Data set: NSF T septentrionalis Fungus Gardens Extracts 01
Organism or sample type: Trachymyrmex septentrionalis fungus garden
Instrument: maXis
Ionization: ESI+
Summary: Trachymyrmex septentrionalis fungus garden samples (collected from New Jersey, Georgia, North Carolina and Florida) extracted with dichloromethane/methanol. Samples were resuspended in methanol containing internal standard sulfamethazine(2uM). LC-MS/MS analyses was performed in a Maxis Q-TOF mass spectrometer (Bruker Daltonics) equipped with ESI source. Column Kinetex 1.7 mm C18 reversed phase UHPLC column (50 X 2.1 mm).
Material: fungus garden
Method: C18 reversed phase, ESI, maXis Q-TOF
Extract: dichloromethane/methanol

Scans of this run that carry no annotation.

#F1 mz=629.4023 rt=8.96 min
[178.0514, 105], [184.0740, 99], [209.0797, 122],
[236.1724, 110], [244.1299, 185], [251.0971, 123],
[269.1019, 97], [290.1393, 217], [293.2208, 156],
[308.1495, 303], [309.1515, 162], [369.2174, 114],
[516.3297, 108], [545.2446, 92], [568.4329, 94],
[572.3916, 185], [627.4515, 96], [629.4005, 999]

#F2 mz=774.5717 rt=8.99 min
[184.0742, 259], [203.1864, 286], [257.2242, 531],
[272.2390, 326], [273.2222, 283], [274.2530, 999],
[275.2387, 350], [278.2482, 258], [286.2728, 856],
[287.2784, 382], [290.2485, 541], [291.2393, 315],
[292.2679, 388], [308.2589, 675], [309.2607, 266],
[406.3310, 446], [542.4883, 302], [559.4980, 274]

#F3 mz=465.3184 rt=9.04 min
[183.0742, 72], [207.1991, 79], [261.0893, 86],
[272.2152, 79], [296.2254, 151], [308.1504, 91],
[322.2069, 78], [325.8001, 86], [351.1747, 138],
[352.1849, 87], [353.1913, 882], [354.1918, 120],
[402.3457, 86], [449.3853, 121], [462.4774, 75],
[463.3055, 225], [463.4613, 76], [465.3165, 999]

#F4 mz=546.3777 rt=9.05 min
[183.0642, 46], [203.1140, 31], [227.0846, 38],
[237.0853, 33], [241.0708, 30], [255.0848, 81],
[376.1841, 33], [377.1916, 56], [419.3427, 35],
[432.2328, 52], [433.2330, 44], [434.2477, 136],
[435.2461, 34], [437.2240, 52], [489.3209, 109],
[490.3169, 41], [544.3604, 76], [546.3737, 999]

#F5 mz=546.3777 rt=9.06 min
[183.0630, 137], [195.1006, 55], [222.8632, 58],
[265.0839, 54], [279.1912, 48], [288.1211, 49],
[308.1490, 58], [327.3160, 54], [328.1909, 58],
[374.2449, 48], [376.1864, 68], [377.1945, 57],
[434.2550, 201], [435.2458, 72], [437.2115, 102],
[490.3108, 74], [544.3607, 387], [546.3755, 999]

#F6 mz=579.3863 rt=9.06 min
[177.1267, 45], [212.1523, 50], [300.1154, 64],
[335.1242, 61], [335.2861, 49], [360.1547, 46],
[437.3338, 58], [449.2692, 73], [465.2475, 267],
[466.2473, 107], [467.2602, 312], [468.2661, 82],
[505.3083, 62], [533.3857, 63], [576.3810, 112],
[577.3693, 682], [577.4460, 84], [579.3884, 999]

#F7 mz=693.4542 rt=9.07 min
[211.0899, 18], [225.1133, 18], [239.2410, 22],
[437.2173, 28], [438.2138, 53], [447.3050, 22],
[448.3480, 17], [483.3625, 24], [484.3721, 21],
[505.3514, 138], [506.3478, 36], [507.3503, 20],
[587.4180, 19], [632.4174, 17], [647.4626, 18],
[691.4384, 54], [691.4743, 57], [693.4533, 999]

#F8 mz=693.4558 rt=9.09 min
[197.1213, 57], [237.1559, 62], [420.2029, 71],
[421.1774, 58], [423.3622, 65], [437.2140, 141],
[443.3943, 59], [448.2901, 74], [483.3611, 101],
[505.3468, 275], [506.3364, 139], [594.5341, 60],
[690.3521, 66], [691.4072, 63], [691.4515, 173],
[691.5288, 83], [691.5560, 103], [693.4576, 999]

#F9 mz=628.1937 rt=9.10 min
[223.0625, 335], [225.0424, 297], [248.1278, 125],
[266.1371, 250], [271.0925, 100], [281.0525, 172],
[285.0094, 564], [286.0096, 229], [299.0605, 480],
[300.0658, 121], [303.0203, 100], [355.0695, 999],
[356.0714, 230], [357.0700, 105], [359.0280, 393],
[360.0278, 117], [463.3027, 169], [625.4711, 98]

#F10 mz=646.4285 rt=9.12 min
[234.1518, 122], [235.1490, 25], [241.1163, 21],
[262.1440, 96], [280.1541, 137], [391.2147, 30],
[422.1790, 37], [474.2832, 86], [534.3034, 180],
[535.3125, 33], [536.3048, 20], [586.4074, 277],
[587.4163, 51], [588.4067, 20], [643.4126, 21],
[644.3999, 57], [644.4320, 53], [646.4301, 999]

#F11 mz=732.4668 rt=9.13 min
[249.1162, 43], [251.1217, 50], [260.1629, 69],
[306.1673, 105], [307.1786, 48], [309.1280, 60],
[324.1814, 58], [366.1948, 76], [560.3127, 81],
[589.4843, 42], [620.3404, 64], [671.4564, 69],
[672.4453, 242], [673.4483, 63], [676.4380, 49],
[729.4958, 43], [730.4474, 60], [732.4687, 999]

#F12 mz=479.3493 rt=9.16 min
[207.1375, 53], [207.1727, 81], [217.0451, 64],
[236.1296, 40], [244.1947, 42], [253.0616, 65],
[274.1308, 63], [307.1515, 42], [351.2726, 40],
[355.1207, 40], [365.1927, 88], [368.2083, 53],
[447.3870, 55], [461.3476, 132], [462.3464, 129],
[463.3393, 66], [477.3150, 200], [479.3479, 999]

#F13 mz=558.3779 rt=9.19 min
[197.0798, 477], [216.0983, 88], [217.1051, 79],
[221.0831, 63], [234.1129, 108], [236.1253, 66],
[254.1387, 156], [290.1350, 85], [305.1691, 129],
[334.1303, 417], [386.2324, 164], [446.2498, 771],
[447.2552, 199], [448.2634, 133], [500.3705, 63],
[501.3791, 85], [538.7826, 64], [558.3721, 999]

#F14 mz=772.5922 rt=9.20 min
[184.0736, 310], [245.2247, 180], [247.2385, 263],
[257.2271, 252], [274.2551, 355], [275.2378, 596],
[276.2445, 139], [280.2614, 195], [282.2815, 155],
[292.2636, 804], [293.2673, 163], [300.2892, 999],
[301.2955, 157], [392.3547, 133], [556.5070, 248],
[557.5065, 161], [574.5198, 557], [575.5246, 294]

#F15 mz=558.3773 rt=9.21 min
[190.1237, 110], [191.1246, 177], [197.0799, 426],
[208.1302, 265], [236.1282, 420], [254.1384, 759],
[255.1417, 165], [305.1740, 315], [386.2254, 112],
[388.2486, 781], [389.2476, 144], [446.2480, 478],
[447.2458, 169], [448.2645, 489], [498.3575, 112],
[500.3697, 999], [501.3742, 250], [558.3768, 539]

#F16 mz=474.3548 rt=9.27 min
[174.8638, 14], [183.0592, 14], [189.1569, 14],
[197.0820, 17], [218.0560, 14], [225.0927, 13],
[232.0937, 23], [239.1114, 13], [250.1034, 60],
[293.2194, 14], [301.1486, 14], [362.2299, 432],
[363.2323, 103], [364.2375, 22], [440.2924, 19],
[471.3333, 18], [471.4701, 13], [474.3555, 999]

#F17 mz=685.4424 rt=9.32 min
[269.0914, 26], [297.0899, 47], [315.0964, 284],
[316.0964, 46], [343.0939, 99], [357.1093, 33],
[375.1181, 999], [376.1217, 210], [377.1268, 36],
[477.3192, 29]

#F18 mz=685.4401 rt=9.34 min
[187.1107, 25], [256.0907, 24], [297.0894, 24],
[315.1001, 238], [316.0968, 27], [321.1357, 31],
[326.0818, 24], [341.0200, 23], [343.0974, 93],
[357.1011, 44], [373.1007, 35], [375.1187, 999],
[376.1248, 142], [393.1272, 36], [477.3176, 67],
[478.3149, 36], [683.4197, 26], [685.4490, 36]

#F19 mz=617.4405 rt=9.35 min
[177.0537, 999], [178.0566, 200], [181.0810, 115],
[195.0693, 164], [215.1060, 107], [217.1098, 100],
[300.2923, 178], [359.2645, 124], [402.3306, 108],
[411.3557, 272], [420.3386, 118], [438.3507, 103],
[516.3057, 112], [519.3958, 116], [538.7774, 135],
[601.4868, 110], [614.3935, 102], [615.4586, 179]

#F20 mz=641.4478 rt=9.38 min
[184.0811, 43], [235.1309, 46], [239.1572, 47],
[263.1253, 135], [267.0826, 71], [271.1854, 46],
[281.1343, 120], [285.0921, 71], [303.0970, 108],
[304.1002, 47], [317.1830, 77], [336.2089, 46],
[363.1196, 93], [388.2430, 50], [418.2994, 54],
[466.3324, 44], [477.3159, 999], [478.3177, 321]

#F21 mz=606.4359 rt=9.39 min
[217.1267, 140], [227.1493, 129], [235.1316, 160],
[237.1368, 125], [258.1483, 406], [276.1588, 999],
[277.1595, 234], [294.1702, 132], [305.1547, 139],
[322.1670, 402], [336.1861, 730], [337.1823, 139],
[364.1778, 171], [434.2902, 579], [435.2930, 145],
[494.3221, 149], [584.2334, 128], [606.4339, 599]

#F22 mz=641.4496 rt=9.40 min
[178.0592, 99], [189.1245, 91], [236.1403, 78],
[263.1257, 202], [273.1996, 73], [281.1324, 90],
[289.1912, 108], [303.1573, 79], [312.2033, 73],
[317.1905, 218], [335.2029, 75], [388.2672, 98],
[389.2566, 74], [477.3195, 999], [478.3295, 106],
[479.3083, 103], [617.9061, 91], [639.4649, 92]

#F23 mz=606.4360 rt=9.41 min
[217.1240, 302], [235.1325, 372], [258.1483, 646],
[259.1475, 156], [276.1599, 999], [277.1662, 92],
[322.1636, 616], [323.1679, 113], [336.1799, 841],
[337.1844, 251], [364.1726, 225], [382.1845, 146],
[434.2894, 420], [435.3038, 130], [448.2990, 117],
[494.3047, 190], [495.3119, 99], [606.4271, 206]

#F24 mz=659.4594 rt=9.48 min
[223.1492, 59], [336.1912, 41], [340.2008, 56],
[353.2072, 66], [364.2705, 36], [381.2734, 49],
[417.2753, 44], [418.2687, 36], [487.3181, 54],
[488.3090, 45], [547.3384, 101], [577.4534, 83],
[599.4393, 287], [600.4394, 108], [601.4449, 41],
[656.4606, 34], [657.4351, 793], [659.4568, 999]

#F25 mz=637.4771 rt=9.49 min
[177.0544, 380], [223.1456, 557], [251.1389, 455],
[269.1484, 674], [311.1619, 450], [335.1981, 353],
[353.2120, 729], [363.2658, 484], [381.2725, 999],
[382.2832, 293], [423.2831, 846], [424.2897, 283],
[441.2979, 436], [465.3295, 549], [553.4192, 579],
[554.4235, 209], [577.4590, 410], [637.4737, 287]

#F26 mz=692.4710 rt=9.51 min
[211.0607, 43], [212.9904, 43], [213.0748, 45],
[228.0885, 44], [258.1350, 42], [284.1492, 75],
[296.1691, 48], [385.1017, 67], [386.1048, 45],
[450.2791, 75], [498.3426, 100], [507.3755, 69],
[580.3396, 57], [610.4662, 141], [632.4518, 506],
[633.4536, 219], [642.4844, 43], [692.4697, 999]

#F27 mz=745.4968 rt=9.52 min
[324.3273, 168], [375.1126, 104], [381.3364, 95],
[403.1122, 182], [467.1638, 109], [491.3542, 152],
[550.5146, 595], [551.3688, 214], [551.5161, 221],
[604.4844, 94], [633.3784, 101], [663.4954, 323],
[664.4887, 181], [685.4770, 899], [686.4823, 435],
[687.4777, 90], [742.5351, 105], [745.5000, 999]

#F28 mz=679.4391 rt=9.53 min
[221.0770, 119], [227.1315, 74], [237.0753, 163],
[239.0901, 368], [257.1034, 131], [393.1477, 69],
[398.0824, 77], [412.3632, 92], [507.3120, 79],
[567.3102, 92], [605.4484, 68], [617.3999, 94],
[619.4210, 157], [620.4120, 79], [676.4900, 71],
[677.4169, 318], [677.4617, 174], [679.4382, 999]

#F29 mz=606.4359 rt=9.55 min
[216.1359, 47], [217.1255, 42], [235.1290, 44],
[258.1465, 45], [262.1425, 38], [276.1597, 327],
[277.1614, 85], [280.1525, 44], [304.1532, 230],
[305.1599, 69], [322.1644, 999], [323.1674, 204],
[324.1715, 37], [388.2847, 77], [434.2913, 265],
[435.2914, 84], [546.4148, 72], [606.4348, 97]

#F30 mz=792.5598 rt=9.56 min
[184.0740, 207], [233.1550, 40], [241.2498, 42],
[265.2520, 45], [336.2193, 40], [373.1787, 48],
[409.3564, 64], [448.2101, 41], [479.2219, 41],
[493.3849, 200], [494.3960, 110], [604.5306, 76],
[605.5519, 43], [731.4700, 46], [789.5388, 42],
[790.5746, 52], [790.6238, 53], [792.5580, 999]

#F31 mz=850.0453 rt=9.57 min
[214.1152, 38], [275.1176, 45], [291.1240, 54],
[304.0890, 44], [309.1318, 39], [333.1445, 38],
[431.2396, 39], [498.1942, 39], [571.1976, 39],
[808.0004, 999], [808.1402, 42], [808.9999, 255],
[810.0076, 41], [846.5471, 48], [847.5069, 82],
[847.5412, 101], [847.6057, 143], [848.5316, 51]

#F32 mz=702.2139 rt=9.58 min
[223.0633, 256], [225.0472, 152], [267.0046, 109],
[281.0507, 133], [285.0068, 325], [286.0115, 94],
[299.0614, 444], [300.0665, 154], [341.0139, 133],
[342.0162, 85], [355.0696, 999], [356.0716, 343],
[357.0684, 169], [359.0278, 425], [360.0311, 155],
[361.0265, 127], [371.1015, 171], [429.0891, 199]

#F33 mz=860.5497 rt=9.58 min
[332.1881, 22], [360.1770, 45], [378.1953, 62],
[383.1655, 30], [420.2126, 25], [435.2781, 38],
[523.1969, 28], [702.5234, 24], [740.5062, 32],
[799.5384, 30], [800.5345, 151], [801.5329, 66],
[804.5231, 23], [857.5909, 41], [857.6301, 22],
[858.5353, 44], [858.6210, 55], [860.5484, 999]

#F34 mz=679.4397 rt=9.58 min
[193.0850, 124], [221.0831, 254], [235.0889, 137],
[237.0736, 315], [239.0927, 897], [257.0992, 507],
[277.1479, 113], [313.1637, 185], [320.1461, 127],
[400.0781, 110], [508.2980, 143], [567.3342, 111],
[619.4146, 170], [619.4478, 156], [620.4206, 152],
[677.4112, 415], [677.4685, 174], [679.4394, 999]

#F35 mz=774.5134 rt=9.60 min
[260.1593, 34], [288.1631, 29], [334.1672, 72],
[375.1106, 47], [385.1056, 30], [403.1125, 44],
[435.1383, 40], [449.1491, 44], [662.3949, 33],
[693.9951, 51], [696.5067, 32], [712.4805, 50],
[714.4930, 114], [715.4890, 30], [716.5139, 30],
[771.5967, 55], [772.4883, 93], [774.5145, 999]

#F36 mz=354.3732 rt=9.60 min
[219.2105, 51], [249.2219, 24], [270.2776, 42],
[284.2962, 382], [285.2958, 97], [354.3753, 999]

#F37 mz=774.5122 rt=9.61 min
[184.0742, 53], [288.1611, 37], [306.1693, 24],
[334.1651, 141], [335.1725, 26], [336.1736, 28],
[361.1049, 35], [375.1121, 27], [417.1270, 27],
[435.1465, 41], [449.1570, 46], [482.3043, 28],
[602.3663, 29], [662.3876, 57], [714.4918, 184],
[715.5073, 40], [772.4946, 71], [774.5128, 999]

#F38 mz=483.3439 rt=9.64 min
[181.1239, 57], [185.0577, 41], [217.0461, 70],
[218.0461, 48], [224.0952, 42], [237.1384, 62],
[279.1186, 43], [319.2263, 41], [323.1866, 42],
[362.3336, 41], [370.0438, 44], [385.3180, 46],
[437.3397, 343], [438.3448, 67], [467.1025, 42],
[468.3167, 614], [469.3264, 192], [483.3461, 999]

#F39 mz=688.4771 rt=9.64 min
[208.0575, 26], [223.0940, 28], [251.0879, 87],
[262.1443, 31], [269.0966, 33], [290.1357, 35],
[308.1483, 32], [334.1571, 39], [574.3414, 47],
[576.3467, 153], [577.3565, 54], [626.4344, 36],
[628.4540, 83], [629.4510, 36], [632.4275, 40],
[685.4766, 34], [686.4605, 182], [688.4756, 999]

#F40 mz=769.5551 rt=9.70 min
[242.1503, 100], [270.1454, 79], [288.1588, 129],
[306.1711, 222], [307.1728, 72], [316.1532, 220],
[332.1458, 158], [334.1666, 999], [335.1683, 241],
[352.1739, 643], [353.1815, 142], [390.2203, 91],
[408.2355, 138], [421.2560, 78], [605.4025, 77],
[712.4687, 132], [714.4894, 99], [767.5298, 85]

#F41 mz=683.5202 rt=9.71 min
[216.1391, 85], [244.1344, 112], [251.0912, 106],
[262.1455, 169], [272.1287, 77], [280.1547, 129],
[288.1205, 86], [290.1373, 235], [291.1414, 62],
[306.1324, 66], [308.1493, 999], [309.1522, 175],
[322.2001, 56], [326.1585, 49], [340.2114, 51],
[452.3348, 47], [626.4402, 37], [681.4669, 49]

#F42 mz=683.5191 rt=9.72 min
[216.1370, 60], [218.1555, 42], [234.1480, 72],
[244.1337, 169], [245.1358, 40], [251.0935, 104],
[262.1427, 187], [272.1295, 66], [280.1535, 106],
[288.1214, 106], [289.1267, 61], [290.1364, 228],
[306.1350, 51], [308.1488, 999], [309.1507, 131],
[364.2053, 51], [626.4404, 44], [681.4681, 41]

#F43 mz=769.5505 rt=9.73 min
[288.1564, 269], [298.1417, 155], [304.1537, 161],
[306.1692, 173], [307.1700, 158], [316.1517, 233],
[332.1446, 206], [334.1660, 999], [335.1684, 259],
[352.1778, 585], [408.2378, 257], [411.3647, 167],
[421.2545, 335], [422.2522, 235], [430.2892, 579],
[605.4053, 247], [712.4832, 194], [767.5285, 186]

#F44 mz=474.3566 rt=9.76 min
[183.1189, 41], [195.1116, 41], [217.1539, 35],
[218.0942, 41], [222.1132, 38], [223.1083, 43],
[232.0994, 39], [233.1518, 35], [250.1059, 308],
[287.9968, 50], [288.2334, 970], [289.2388, 94],
[316.2276, 313], [317.2297, 77], [362.2326, 999],
[363.2363, 211], [364.2379, 41], [397.2995, 41]

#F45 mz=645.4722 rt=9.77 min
[177.0544, 999], [178.0579, 102], [190.0486, 28],
[195.0631, 53], [205.0947, 33], [209.0764, 23],
[269.1298, 27], [277.1888, 25], [287.0994, 24],
[291.0947, 23], [325.2299, 27], [343.1811, 33],
[346.2101, 27], [377.3677, 39], [584.3879, 25],
[626.4520, 26], [643.5293, 170], [645.4702, 49]

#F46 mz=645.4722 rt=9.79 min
[177.0558, 737], [227.0545, 88], [254.1438, 88],
[269.0849, 83], [279.1559, 140], [285.1968, 84],
[315.1245, 105], [319.1854, 93], [324.2560, 81],
[339.1672, 90], [346.2735, 110], [347.1192, 81],
[353.2076, 86], [364.0834, 93], [642.4854, 108],
[642.6004, 120], [643.4540, 121], [643.5268, 999]

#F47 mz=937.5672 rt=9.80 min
[186.1200, 188], [415.1740, 183], [505.3419, 156],
[554.2410, 221], [609.2560, 216], [623.2391, 189],
[639.2059, 163], [639.2839, 351], [640.2938, 236],
[641.2624, 182], [917.5396, 205], [919.5552, 271],
[920.5724, 252], [933.5708, 196], [934.7197, 230],
[935.5491, 324], [935.7350, 274], [937.5648, 999]

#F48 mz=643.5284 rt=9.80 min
[177.0535, 320], [205.0868, 157], [213.0756, 101],
[236.0685, 103], [236.1267, 126], [249.1976, 97],
[264.1274, 168], [265.1193, 85], [282.1309, 127],
[287.1686, 86], [325.1454, 85], [340.2915, 155],
[341.2900, 102], [456.2541, 83], [529.4114, 86],
[533.2998, 114], [605.5592, 101], [643.5276, 999]

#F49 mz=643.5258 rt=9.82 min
[171.1159, 84], [177.0545, 515], [178.0520, 130],
[188.0810, 92], [211.0986, 107], [213.1471, 90],
[234.0928, 118], [309.2735, 88], [313.2691, 97],
[338.2894, 107], [340.3007, 123], [359.3741, 112],
[367.2010, 85], [408.3100, 156], [569.5225, 92],
[640.9082, 91], [641.3615, 103], [643.5249, 999]

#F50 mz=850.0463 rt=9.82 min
[184.9019, 47], [311.2388, 43], [319.2186, 44],
[330.2748, 51], [415.2266, 185], [434.2289, 49],
[461.3030, 45], [482.1991, 51], [563.3697, 84],
[575.5084, 43], [579.3495, 57], [598.3726, 56],
[620.4315, 42], [791.5767, 120], [808.0046, 999],
[809.0013, 177], [847.5522, 70], [847.6222, 156]

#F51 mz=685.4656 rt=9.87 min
[233.1377, 77], [270.0996, 90], [294.2079, 78],
[340.2097, 81], [349.2102, 78], [360.1896, 97],
[382.2226, 126], [383.2387, 112], [384.2272, 87],
[494.3534, 116], [514.3137, 96], [519.3654, 685],
[520.3655, 374], [521.3727, 93], [624.4975, 133],
[683.4324, 78], [683.4897, 108], [685.4637, 999]

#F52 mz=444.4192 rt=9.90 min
[179.1343, 43], [186.0973, 48], [189.1584, 57],
[205.1922, 82], [213.0412, 65], [217.1974, 78],
[219.2193, 59], [245.0701, 48], [258.0750, 48],
[275.2738, 58], [283.2388, 44], [301.1318, 57],
[316.2757, 51], [379.3370, 54], [399.2256, 42],
[423.3476, 47], [425.2107, 41], [444.4195, 999]

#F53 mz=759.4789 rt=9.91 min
[184.0762, 533], [203.1783, 183], [329.1047, 180],
[333.1398, 298], [357.1013, 215], [373.1362, 294],
[385.1039, 362], [399.1131, 201], [405.1664, 657],
[417.1339, 942], [421.3615, 170], [449.1620, 616],
[450.1591, 460], [481.1786, 999], [482.1871, 290],
[575.4988, 179], [591.4996, 333], [757.4949, 210]

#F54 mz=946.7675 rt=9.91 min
[261.2202, 277], [485.3609, 297], [493.3852, 305],
[507.3937, 275], [592.2543, 247], [599.5043, 569],
[613.4853, 522], [614.4794, 267], [615.4982, 999],
[617.5148, 999], [673.2396, 313], [877.7354, 533],
[878.7486, 287], [881.7529, 285], [932.5271, 280],
[933.5341, 341], [943.7563, 287], [944.7493, 274]

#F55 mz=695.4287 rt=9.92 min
[264.2745, 23], [282.2793, 49], [300.2935, 29],
[361.0930, 23], [380.1985, 21], [381.1784, 20],
[385.1192, 22], [393.3548, 22], [397.2629, 26],
[418.0102, 26], [419.1449, 45], [465.3107, 24],
[537.3645, 21], [538.5141, 27], [633.4167, 23],
[659.4824, 26], [692.4982, 32], [695.4276, 999]

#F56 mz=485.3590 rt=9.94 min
[187.1389, 131], [203.0753, 131], [203.1499, 147],
[213.0432, 97], [217.0505, 999], [218.0501, 314],
[219.0598, 195], [231.0699, 110], [245.1206, 239],
[312.2468, 138], [336.8157, 97], [351.0387, 100],
[357.2535, 135], [466.3403, 95], [482.3265, 95],
[482.3503, 97], [483.3459, 716], [485.3651, 574]

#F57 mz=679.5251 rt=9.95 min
[233.1337, 63], [251.1406, 102], [279.1342, 234],
[280.1372, 55], [298.1386, 52], [391.2569, 999],
[392.2644, 149], [409.2713, 149], [437.3352, 58],
[465.3268, 140], [483.3393, 80], [521.3970, 174],
[522.3944, 60], [567.3943, 75], [595.4684, 126],
[596.4765, 102], [677.3643, 78], [677.4140, 53]

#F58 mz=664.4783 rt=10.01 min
[227.1271, 52], [232.1319, 73], [234.1562, 61],
[290.2111, 54], [380.2006, 86], [387.1159, 80],
[393.2770, 52], [399.2138, 55], [418.2628, 52],
[440.2316, 296], [441.2322, 63], [491.3828, 81],
[492.3334, 72], [493.3401, 102], [508.3607, 69],
[552.3524, 618], [553.3548, 270], [664.4787, 999]

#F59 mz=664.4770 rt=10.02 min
[189.1236, 61], [260.1246, 79], [262.1420, 67],
[278.1405, 98], [279.1431, 66], [380.2076, 239],
[387.1221, 107], [396.2373, 71], [440.2262, 125],
[446.3249, 133], [492.3262, 133], [493.3343, 97],
[508.3651, 59], [545.4148, 63], [552.3526, 658],
[553.3541, 133], [661.4523, 105], [664.4792, 999]

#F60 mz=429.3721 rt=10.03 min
[175.1124, 215], [177.0922, 566], [187.1114, 219],
[187.1477, 138], [189.1297, 197], [190.1008, 155],
[191.1074, 999], [201.1247, 306], [203.1095, 131],
[205.1233, 865], [206.1273, 172], [215.1435, 214],
[219.1377, 474], [233.1528, 186], [303.2371, 111],
[373.3066, 115], [401.3462, 118], [429.3736, 346]

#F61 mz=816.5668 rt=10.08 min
[265.1012, 39], [281.0987, 42], [283.1199, 261],
[307.1869, 37], [325.1336, 51], [362.1650, 95],
[380.1703, 64], [535.3577, 40], [545.3566, 38],
[601.5026, 43], [756.5452, 97], [757.5452, 99],
[759.5239, 44], [812.5751, 40], [813.5681, 37],
[814.5431, 252], [815.0315, 109], [816.5600, 999]

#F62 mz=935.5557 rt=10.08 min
[337.2757, 361], [589.2523, 278], [607.2494, 834],
[608.2535, 275], [625.2661, 718], [639.2125, 999],
[639.2687, 947], [640.2786, 567], [641.2630, 388],
[656.2805, 381], [657.2581, 711], [658.2728, 440],
[759.3324, 312], [917.5280, 337], [918.5492, 307],
[919.5270, 307], [933.5604, 566], [933.7144, 294]

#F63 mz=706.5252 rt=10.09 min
[177.0868, 41], [265.1807, 58], [306.1306, 91],
[334.1294, 35], [352.1364, 91], [353.1422, 50],
[370.1606, 43], [436.2764, 52], [482.2739, 169],
[483.2791, 53], [484.2800, 38], [549.3921, 32],
[594.3970, 522], [595.4054, 210], [596.4041, 45],
[645.4781, 35], [703.5326, 52], [706.5248, 999]

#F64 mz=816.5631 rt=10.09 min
[235.1041, 64], [272.1602, 48], [281.1060, 56],
[283.1207, 135], [284.1127, 46], [323.1136, 41],
[362.1556, 70], [383.1309, 44], [418.9936, 40],
[521.3847, 37], [704.4451, 55], [755.5197, 38],
[756.5424, 101], [757.5428, 37], [759.4943, 53],
[814.5468, 237], [815.0173, 56], [816.5566, 999]

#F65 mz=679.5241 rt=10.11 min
[191.1070, 85], [233.1288, 125], [279.1328, 326],
[335.1974, 290], [353.2142, 194], [391.2580, 999],
[392.2581, 135], [409.2734, 149], [410.2737, 166],
[465.3330, 559], [466.3299, 193], [483.3469, 112],
[521.3997, 208], [522.3971, 139], [567.3994, 96],
[595.4656, 263], [596.4621, 180], [679.5243, 246]

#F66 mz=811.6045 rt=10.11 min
[290.1747, 157], [302.1377, 111], [316.1557, 160],
[320.1497, 148], [334.1673, 194], [338.1558, 102],
[352.1740, 81], [360.1463, 182], [362.1587, 999],
[363.1623, 283], [378.1587, 117], [380.1718, 494],
[381.1729, 82], [382.1737, 93], [390.2302, 94],
[400.2105, 78], [436.2297, 221], [809.6125, 77]

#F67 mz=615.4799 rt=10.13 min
[177.0879, 999], [178.0897, 83], [191.1040, 91],
[193.1194, 570], [197.0805, 69], [209.1514, 79],
[223.0551, 71], [237.1431, 86], [265.1823, 103],
[304.1195, 79], [309.2038, 424], [337.2337, 669],
[338.2344, 133], [353.2636, 65], [469.3463, 287],
[470.3544, 140], [497.3848, 78], [498.3796, 83]

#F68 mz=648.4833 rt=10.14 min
[177.0864, 780], [190.1221, 577], [193.1176, 581],
[194.1215, 199], [265.1787, 416], [286.1450, 999],
[304.1552, 396], [310.2093, 194], [322.1639, 764],
[337.2320, 587], [338.2379, 202], [360.2177, 343],
[378.2278, 759], [397.2860, 197], [406.2206, 492],
[434.2852, 193], [490.3544, 233], [648.4767, 249]

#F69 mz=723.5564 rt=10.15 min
[199.1067, 213], [203.1043, 779], [206.1897, 327],
[217.1209, 467], [244.1280, 195], [249.1833, 290],
[270.1244, 197], [277.1790, 999], [290.1380, 392],
[308.1478, 424], [318.1345, 200], [336.1442, 332],
[425.3354, 292], [427.3555, 193], [429.3657, 206],
[687.5391, 341], [705.5525, 430], [721.4792, 271]

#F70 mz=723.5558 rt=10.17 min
[204.1104, 292], [217.1261, 274], [231.1710, 292],
[244.1336, 748], [246.1469, 550], [274.1519, 315],
[277.1827, 509], [290.1356, 684], [291.1430, 405],
[308.1458, 451], [312.2164, 270], [318.1323, 684],
[326.1555, 302], [336.1444, 999], [478.3210, 335],
[705.5464, 447], [720.4844, 235], [721.4767, 260]

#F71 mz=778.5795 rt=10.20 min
[278.1579, 7], [284.2674, 7], [367.2128, 8],
[418.3009, 8], [435.1599, 6], [435.2863, 8],
[473.3639, 6], [493.3820, 10], [521.3765, 7],
[553.5037, 7], [608.5327, 6], [693.9869, 25],
[694.9877, 10], [715.5069, 7], [719.5491, 8],
[775.5327, 67], [776.5388, 23], [778.5787, 999]

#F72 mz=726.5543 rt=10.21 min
[182.0804, 414], [200.0935, 366], [228.0866, 999],
[239.0934, 471], [244.1340, 414], [246.1533, 542],
[290.1409, 681], [318.1345, 582], [336.1443, 786],
[340.2121, 906], [358.2247, 491], [396.2779, 374],
[442.2776, 790], [452.3398, 496], [470.3504, 679],
[554.4067, 638], [666.5323, 791], [667.5301, 367]

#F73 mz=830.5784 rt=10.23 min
[251.1342, 30], [277.2220, 24], [297.1389, 54],
[306.1687, 59], [332.1427, 30], [334.1626, 75],
[335.1671, 60], [471.2678, 25], [502.1634, 32],
[533.4297, 24], [558.5385, 32], [650.5746, 65],
[769.5547, 28], [770.5518, 97], [771.5554, 55],
[827.6028, 38], [828.5623, 86], [830.5740, 999]

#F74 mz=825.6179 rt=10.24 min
[260.1596, 72], [265.1078, 74], [283.1153, 37],
[288.1570, 67], [289.1628, 45], [306.1695, 114],
[307.1738, 45], [332.1488, 108], [333.1514, 44],
[334.1642, 999], [335.1664, 133], [350.1618, 33],
[352.1753, 105], [353.1746, 63], [480.3307, 37],
[768.5394, 49], [823.5684, 41], [823.6359, 66]
